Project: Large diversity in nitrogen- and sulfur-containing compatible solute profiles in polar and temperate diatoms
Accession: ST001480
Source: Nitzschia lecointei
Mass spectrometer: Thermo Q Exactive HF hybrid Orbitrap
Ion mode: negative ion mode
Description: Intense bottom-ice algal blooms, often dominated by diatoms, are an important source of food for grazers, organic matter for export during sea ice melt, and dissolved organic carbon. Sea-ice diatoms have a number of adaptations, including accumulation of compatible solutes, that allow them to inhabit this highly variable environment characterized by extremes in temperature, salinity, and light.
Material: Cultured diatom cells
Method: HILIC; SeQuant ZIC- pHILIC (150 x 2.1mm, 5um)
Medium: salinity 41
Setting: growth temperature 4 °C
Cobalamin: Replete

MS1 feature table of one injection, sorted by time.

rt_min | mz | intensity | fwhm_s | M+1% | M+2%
12.38 | 93.008 | 1.6e5 | 11 | - | -
12.39 | 108.019 | 2.8e5 | 9 | - | -
12.39 | 97.040 | 2.0e5 | 33 | - | -
12.39 | 171.012 | 1.7e5 | 48 | - | -
12.39 | 125.035 | 1.6e5 | 13 | - | -
12.39 | 111.019 | 1.5e5 | 11 | - | -
12.39 | 112.998 | 1.5e5 | 53 | - | -
12.39 | 161.082 | 1.5e5 | 10 | - | -
12.39 | 399.046 | 1.2e5 | 8 | - | -
12.39 | 238.949 | 1.1e5 | 6 | - | -
12.41 | 61.027 | 2.9e5 | 15 | - | -
12.41 | 96.056 | 1.4e5 | 8 | - | -
12.44 | 60.983 | 6.8e5 | 5 | - | -
12.44 | 140.965 | 2.7e5 | 40 | - | -
12.44 | 154.947 | 1.7e5 | 34 | - | -
12.44 | 87.019 | 1.1e5 | 10 | - | -
12.46 | 73.028 | 1.6e5 | 20 | - | -
12.46 | 187.062 | 1.5e5 | 8 | - | -
12.46 | 161.045 | 1.2e5 | 16 | - | -
12.47 | 320.140 | 2.7e5 | 11 | - | -
12.47 | 213.074 | 2.4e5 | 12 | - | -
12.47 | 91.021 | 1.4e5 | 54 | - | -
12.49 | 503.162 | 5.3e5 | 29 | - | -
12.49 | 190.073 | 1.9e5 | 14 | - | -
12.49 | 146.035 | 1.7e5 | 9 | - | -
12.49 | 201.078 | 1.2e5 | 6 | - | -
12.49 | 107.037 | 1.2e5 | 8 | - | -
12.49 | 339.905 | 1.1e5 | 10 | - | -
12.50 | 103.003 | 2.3e5 | 24 | - | -
12.50 | 156.942 | 1.7e5 | 36 | - | -
12.50 | 102.055 | 1.5e5 | 18 | - | -
12.50 | 115.039 | 9.4e4 | 10 | - | -
12.52 | 115.003 | 3.4e5 | 25 | - | -
12.52 | 87.044 | 1.0e5 | 9 | - | -
12.52 | 301.805 | 8.4e4 | 10 | - | -
12.54 | 76.990 | 2.7e5 | 48 | - | -
12.54 | 84.008 | 1.5e5 | 11 | - | -
12.54 | 89.023 | 1.4e5 | 36 | - | -
12.55 | 244.142 | 6.5e5 | 13 | - | -
12.55 | 123.901 | 1.4e5 | 64 | - | -
12.57 | 88.003 | 1.0e5 | 8 | - | -
12.58 | 61.017 | 6.5e5 | 13 | - | -
12.58 | 76.969 | 5.5e5 | 9 | - | -
12.58 | 100.985 | 2.2e5 | 72 | - | -
12.60 | 61.115 | 5.6e5 | 32 | - | -
12.60 | 180.957 | 2.5e5 | 29 | - | -
12.60 | 114.055 | 1.3e5 | 41 | - | -
12.62 | 82.040 | 7.0e5 | 5 | - | -
12.62 | 120.056 | 6.6e5 | 5 | - | -
12.62 | 136.051 | 6.6e5 | 4 | - | -
12.62 | 131.035 | 6.5e5 | 5 | - | -
12.62 | 163.062 | 6.3e5 | 4 | - | -
12.62 | 134.035 | 6.1e5 | 4 | - | -
12.62 | 121.051 | 6.1e5 | 7 | - | -
12.62 | 123.055 | 5.7e5 | 4 | - | -
12.62 | 150.066 | 5.6e5 | 4 | - | -
12.62 | 95.024 | 5.2e5 | 4 | - | -
12.62 | 133.051 | 5.0e5 | 4 | - | -
12.62 | 124.051 | 5.0e5 | 6 | - | -
12.62 | 130.040 | 4.9e5 | 6 | - | -
12.62 | 175.062 | 4.8e5 | 5 | - | -
12.62 | 118.040 | 4.8e5 | 7 | - | -
12.62 | 111.055 | 4.7e5 | 4 | - | -
12.62 | 157.051 | 4.7e5 | 6 | - | -
12.62 | 110.035 | 4.6e5 | 6 | - | -
12.62 | 122.035 | 4.5e5 | 8 | - | -
12.62 | 81.045 | 4.4e5 | 28 | - | -
12.62 | 107.024 | 4.2e5 | 4 | - | -
12.62 | 159.067 | 4.1e5 | 4 | - | -
12.62 | 99.019 | 4.0e5 | 4 | - | -
12.62 | 162.067 | 3.9e5 | 3 | - | -
12.62 | 97.040 | 3.8e5 | 4 | - | -
12.62 | 147.067 | 3.5e5 | 5 | - | -
12.62 | 90.009 | 3.3e5 | 14 | - | -
12.62 | 186.078 | 3.3e5 | 17 | - | -
12.62 | 121.040 | 3.2e5 | 13 | - | -
12.62 | 138.066 | 3.1e5 | 12 | - | -
12.62 | 125.035 | 3.1e5 | 5 | - | -
12.62 | 74.024 | 2.7e5 | 29 | - | -
12.62 | 177.078 | 2.6e5 | 12 | - | -
12.62 | 189.078 | 2.5e5 | 6 | - | -
12.62 | 96.008 | 2.3e5 | 10 | - | -
12.62 | 173.083 | 2.2e5 | 17 | - | -
12.62 | 111.019 | 2.1e5 | 12 | - | -
12.62 | 144.056 | 2.1e5 | 22 | - | -
12.62 | 198.078 | 2.0e5 | 10 | - | -
12.62 | 108.056 | 2.0e5 | 13 | - | -
12.62 | 160.051 | 1.9e5 | 7 | - | -
12.62 | 93.008 | 1.9e5 | 10 | - | -
12.62 | 116.024 | 1.8e5 | 8 | - | -
12.62 | 119.024 | 1.8e5 | 23 | - | -
12.62 | 202.073 | 1.7e5 | 13 | - | -
12.62 | 161.083 | 1.7e5 | 8 | - | -
12.62 | 149.046 | 1.7e5 | 41 | - | -
12.62 | 187.062 | 1.7e5 | 8 | - | -
12.62 | 173.046 | 1.6e5 | 10 | - | -
12.62 | 161.046 | 1.5e5 | 9 | - | -
12.62 | 225.089 | 1.5e5 | 12 | - | -
12.62 | 134.071 | 1.4e5 | 5 | - | -
12.62 | 228.089 | 1.4e5 | 11 | - | -
